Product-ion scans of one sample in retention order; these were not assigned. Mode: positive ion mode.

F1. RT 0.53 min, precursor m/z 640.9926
264.9870 (267), 329.0236 (277), 332.9394 (317), 351.9619 (406), 398.9804 (267), 536.9821 (485), 576.3134 (257), 582.0295 (307), 583.5350 (277), 640.9979 (999)

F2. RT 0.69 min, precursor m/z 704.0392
143.0262 (93), 232.9676 (108), 322.0385 (93), 470.9969 (102), 496.1129 (128), 576.9462 (108), 577.9223 (87), 644.0030 (999), 644.9886 (84), 645.0266 (82)

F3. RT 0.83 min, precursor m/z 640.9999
254.9602 (390), 267.9373 (390), 402.1179 (359), 409.9192 (546), 474.0285 (531), 478.1388 (359), 528.9905 (390), 539.2774 (453), 602.0164 (827), 641.0019 (999)

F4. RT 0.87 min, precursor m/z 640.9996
275.9919 (369), 303.9839 (461), 364.9100 (461), 421.1790 (507), 512.4698 (430), 541.5060 (430), 575.0844 (446), 617.9639 (400), 631.0297 (476), 640.9925 (999)

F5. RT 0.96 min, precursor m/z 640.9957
246.9127 (313), 294.8954 (353), 307.9108 (242), 455.9435 (282), 476.0026 (323), 528.9406 (232), 601.4005 (242), 602.0458 (262), 636.1741 (303), 640.9963 (999)

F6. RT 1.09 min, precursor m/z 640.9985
252.9289 (333), 253.8261 (359), 445.0526 (346), 459.1080 (346), 464.3572 (333), 499.9963 (551), 579.8734 (346), 602.0427 (551), 622.0267 (295), 641.0009 (999)

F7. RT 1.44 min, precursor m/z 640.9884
125.9895 (617), 224.1049 (734), 246.9767 (999), 380.9488 (676), 383.1184 (617), 441.0512 (881), 457.9528 (676), 466.9005 (646), 522.0111 (734), 528.5626 (734)

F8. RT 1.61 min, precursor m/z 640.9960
204.9848 (284), 277.9335 (229), 290.9528 (312), 346.9858 (266), 352.9573 (238), 392.4738 (229), 490.0404 (229), 503.9872 (266), 602.0197 (449), 641.0009 (999)

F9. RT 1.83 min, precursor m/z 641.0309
251.1264 (604), 253.9692 (666), 285.0239 (687), 321.6525 (666), 425.1310 (687), 448.4831 (999), 485.4594 (645), 526.0008 (687), 602.0316 (832), 622.0259 (728)

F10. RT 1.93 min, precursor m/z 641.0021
190.0839 (324), 207.9873 (363), 237.9564 (272), 293.8291 (298), 440.9619 (272), 445.1079 (298), 467.0168 (350), 468.3538 (337), 602.0238 (545), 641.0020 (999)

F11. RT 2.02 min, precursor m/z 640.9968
251.0116 (447), 261.0704 (381), 268.0661 (355), 377.4266 (329), 414.9713 (381), 416.4865 (460), 493.4454 (368), 548.4898 (460), 602.0178 (999), 624.9390 (368)

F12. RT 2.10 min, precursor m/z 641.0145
157.0471 (692), 213.9917 (743), 313.2060 (666), 434.4545 (717), 448.7723 (615), 467.8221 (615), 467.8849 (768), 478.0907 (615), 542.9982 (999), 622.0615 (871)

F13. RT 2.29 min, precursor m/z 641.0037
259.9550 (235), 270.0194 (227), 288.8247 (325), 488.1053 (260), 513.4748 (260), 531.5966 (260), 586.1767 (260), 602.0228 (325), 622.0165 (276), 641.0031 (999)

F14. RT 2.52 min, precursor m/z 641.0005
162.8849 (327), 208.9466 (283), 411.4873 (380), 439.9809 (239), 496.5838 (221), 525.9587 (221), 543.9562 (230), 602.0236 (310), 622.0246 (548), 640.9987 (999)

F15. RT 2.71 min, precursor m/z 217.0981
84.9617 (999), 149.0133 (448), 151.9305 (585), 173.0463 (465), 174.0451 (603), 174.9945 (430), 175.9546 (465), 182.0745 (413), 201.0954 (465), 207.0308 (551)

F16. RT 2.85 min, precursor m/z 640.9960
327.1383 (292), 354.9740 (634), 357.8840 (426), 423.9903 (426), 439.9798 (317), 457.9763 (292), 517.7581 (280), 568.9999 (329), 582.0048 (414), 640.9940 (999)

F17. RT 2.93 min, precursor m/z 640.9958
201.1266 (999), 212.0284 (735), 221.0334 (881), 294.9189 (999), 352.9440 (911), 458.1424 (823), 481.4241 (911), 496.1731 (793), 512.9071 (852), 517.6238 (881)

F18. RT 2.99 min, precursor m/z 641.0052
187.9700 (292), 243.9516 (254), 273.0285 (254), 395.9662 (254), 512.9518 (273), 542.0502 (292), 555.9859 (283), 602.0295 (302), 622.0333 (641), 641.0025 (999)

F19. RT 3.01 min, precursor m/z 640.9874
196.8900 (317), 214.9171 (305), 221.9902 (317), 240.9830 (400), 336.1634 (329), 401.1353 (376), 440.9832 (388), 568.9621 (376), 602.0252 (999), 603.9833 (341)

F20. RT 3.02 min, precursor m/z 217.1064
82.9435 (100), 137.0156 (90), 149.0090 (100), 166.0337 (123), 169.9842 (83), 185.0031 (83), 193.0018 (342), 211.0164 (76), 211.0363 (83), 217.1034 (999)

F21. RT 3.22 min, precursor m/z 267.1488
201.0407 (564), 206.0661 (693), 207.0613 (999), 221.0414 (644), 233.0059 (757), 245.0421 (580), 248.1890 (564), 249.0565 (725), 249.1331 (886), 265.1317 (902)

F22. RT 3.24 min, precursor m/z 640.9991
207.0789 (506), 228.9911 (408), 229.9406 (366), 352.9431 (366), 451.0160 (464), 494.7852 (605), 569.0032 (492), 603.0432 (478), 622.0541 (520), 641.0004 (999)

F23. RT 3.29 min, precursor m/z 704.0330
306.9753 (78), 330.9637 (72), 391.3009 (104), 394.9412 (101), 444.9887 (91), 534.0287 (104), 601.4083 (75), 644.0061 (999), 645.0186 (319), 645.0685 (88)

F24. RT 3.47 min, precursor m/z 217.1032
99.0439 (118), 153.0420 (105), 157.0483 (105), 162.9933 (85), 170.0576 (112), 173.0104 (82), 193.0006 (138), 193.0608 (108), 195.0149 (72), 217.1040 (999)

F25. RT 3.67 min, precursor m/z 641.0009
131.0586 (368), 163.1130 (381), 225.0446 (486), 332.0697 (394), 333.0558 (473), 544.5261 (513), 572.9657 (421), 589.7093 (579), 602.0142 (999), 638.5889 (539)

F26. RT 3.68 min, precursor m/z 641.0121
245.0591 (856), 246.9815 (657), 309.9091 (771), 342.0114 (628), 351.1718 (657), 415.0969 (714), 435.0270 (685), 515.6840 (913), 549.0396 (771), 602.0263 (999)

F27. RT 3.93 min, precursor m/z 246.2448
114.0527 (57), 133.0186 (38), 154.9987 (38), 189.0097 (42), 202.2148 (42), 217.0748 (46), 246.2429 (999)

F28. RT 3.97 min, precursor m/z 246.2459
132.9650 (70), 140.0386 (67), 179.0323 (70), 197.0101 (92), 203.0546 (80), 223.0967 (77), 228.2537 (120), 230.1005 (77), 234.1496 (92), 246.2428 (999)

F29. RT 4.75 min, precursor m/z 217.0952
139.0707 (423), 147.0091 (500), 149.0213 (461), 151.9355 (557), 164.9993 (518), 174.9967 (787), 191.0396 (327), 193.0043 (999), 197.0105 (365)

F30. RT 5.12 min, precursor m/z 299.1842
202.9457 (85), 209.0174 (67), 218.0479 (88), 233.0823 (79), 247.0890 (64), 275.0614 (85), 277.0462 (85), 293.0001 (79), 297.2371 (93), 299.1841 (999)

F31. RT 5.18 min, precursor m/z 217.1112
87.0414 (356), 111.1139 (305), 125.0954 (711), 171.0057 (356), 177.9964 (610), 183.0150 (339), 188.9279 (440), 193.0022 (999), 195.0666 (406), 206.0066 (356)

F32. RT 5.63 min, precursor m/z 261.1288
137.9710 (83), 152.9515 (106), 167.0412 (74), 181.2347 (118), 236.9988 (51), 238.8750 (61), 246.2990 (58), 261.1312 (999)

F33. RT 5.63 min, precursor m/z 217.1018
127.9789 (98), 149.0100 (212), 168.0331 (85), 174.9899 (108), 177.0086 (88), 184.0204 (91), 193.0004 (78), 198.0062 (85), 211.0094 (88), 217.1029 (999)

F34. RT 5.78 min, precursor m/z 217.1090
151.9817 (52), 173.0073 (60), 193.0036 (129), 193.9664 (54), 196.0034 (86), 205.0352 (92), 205.1447 (54), 217.1055 (999)

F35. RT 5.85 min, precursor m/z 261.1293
185.1201 (69), 193.0060 (78), 198.9355 (91), 202.1058 (69), 219.9674 (109), 220.9865 (85), 237.0622 (97), 248.0957 (127), 248.1655 (103), 261.1318 (999)

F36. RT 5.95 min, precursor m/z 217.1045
128.0224 (63), 147.0528 (68), 157.0054 (66), 166.0099 (108), 174.9955 (110), 183.0116 (74), 194.0845 (79), 200.0969 (79), 211.0145 (89), 217.1057 (999)

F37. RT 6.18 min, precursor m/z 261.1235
97.0625 (781), 113.0057 (812), 143.0029 (687), 146.9993 (781), 153.0798 (531), 157.0128 (999), 203.0235 (968), 214.9887 (531), 220.0811 (624), 259.1558 (531)

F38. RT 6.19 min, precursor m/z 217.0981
101.0620 (574), 120.9979 (872), 151.9307 (425), 172.0651 (999), 175.0517 (510), 185.0943 (596), 203.0550 (383), 214.1347 (744)

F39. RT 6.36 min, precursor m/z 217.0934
80.9469 (555), 93.0563 (999), 130.9928 (555), 137.1035 (611), 159.0693 (555), 171.0241 (472), 189.1255 (611), 192.0667 (777)

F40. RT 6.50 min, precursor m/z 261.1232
161.9504 (999), 170.9679 (642), 192.9654 (714), 203.1100 (892), 240.9711 (821), 241.1364 (571), 245.1331 (571)

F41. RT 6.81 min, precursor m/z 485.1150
89.0595 (61), 149.0641 (45), 184.0173 (50), 187.0543 (48), 299.0748 (79), 299.1137 (48), 393.9391 (63), 438.0470 (46), 449.1227 (55), 485.1105 (999)

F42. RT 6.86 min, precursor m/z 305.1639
175.0389 (636), 204.9317 (636), 227.0143 (848), 242.8481 (878), 243.1178 (727), 262.1608 (515), 267.0918 (999), 280.1246 (848), 292.0395 (969), 303.1512 (545)

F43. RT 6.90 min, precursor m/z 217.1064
79.0522 (62), 80.9502 (67), 86.0606 (57), 153.9362 (55), 211.9189 (55), 217.1040 (999)

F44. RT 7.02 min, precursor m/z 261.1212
165.0079 (848), 183.1452 (636), 190.0186 (999), 200.9743 (545)

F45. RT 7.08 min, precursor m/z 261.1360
120.0788 (792), 135.0085 (999), 182.9318 (792), 189.0371 (792)

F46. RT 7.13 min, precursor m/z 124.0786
84.9651 (999)

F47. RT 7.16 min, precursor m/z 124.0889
104.0323 (78), 124.0866 (999)

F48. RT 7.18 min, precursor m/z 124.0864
123.1019 (59), 124.0849 (999)

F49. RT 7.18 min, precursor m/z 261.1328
121.0269 (86), 151.9815 (63), 175.0851 (55), 225.0525 (68), 261.1299 (999)

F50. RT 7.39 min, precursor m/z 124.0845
123.0770 (161), 123.0950 (51), 124.0859 (999)

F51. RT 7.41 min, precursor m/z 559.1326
135.0018 (71), 178.9957 (89), 223.0646 (64), 225.0619 (171), 237.1142 (66), 299.0596 (82), 373.1079 (130), 441.2586 (87), 557.2763 (64), 559.1320 (999)

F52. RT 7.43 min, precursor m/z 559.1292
224.0715 (56), 225.0439 (45), 227.0414 (49), 235.0958 (45), 283.0244 (44), 292.9619 (44), 372.0957 (49), 442.5433 (49), 557.3451 (47), 559.1294 (999)

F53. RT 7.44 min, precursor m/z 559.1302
91.0575 (50), 223.0602 (52), 225.0594 (54), 301.2279 (77), 302.0643 (63), 373.0999 (65), 438.9188 (65), 522.0682 (52), 550.2062 (71), 559.1323 (999)

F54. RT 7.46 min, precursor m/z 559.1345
190.0052 (55), 224.0526 (55), 226.0425 (75), 243.0517 (51), 372.1138 (61), 439.2596 (63), 446.1693 (47), 457.2045 (49), 521.0239 (51), 559.1343 (999)

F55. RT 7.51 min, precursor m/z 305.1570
83.0504 (120), 124.1073 (40), 250.8771 (61), 261.1962 (38), 280.8302 (42), 303.1001 (40), 303.1797 (40), 303.2150 (70), 305.1553 (999)

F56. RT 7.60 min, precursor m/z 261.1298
82.9445 (56), 191.1573 (48), 226.1351 (50), 261.1313 (999)

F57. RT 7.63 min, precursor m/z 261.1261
135.0047 (999), 162.0800 (809), 204.1643 (904)

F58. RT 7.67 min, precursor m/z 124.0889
107.0576 (90), 113.9666 (74), 115.9154 (58), 124.0862 (999)

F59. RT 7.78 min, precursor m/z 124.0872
83.0596 (31), 124.0870 (999)

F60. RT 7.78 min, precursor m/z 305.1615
112.0373 (845), 220.1008 (845), 221.0732 (768), 249.1913 (999)

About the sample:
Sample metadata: a blank or control run
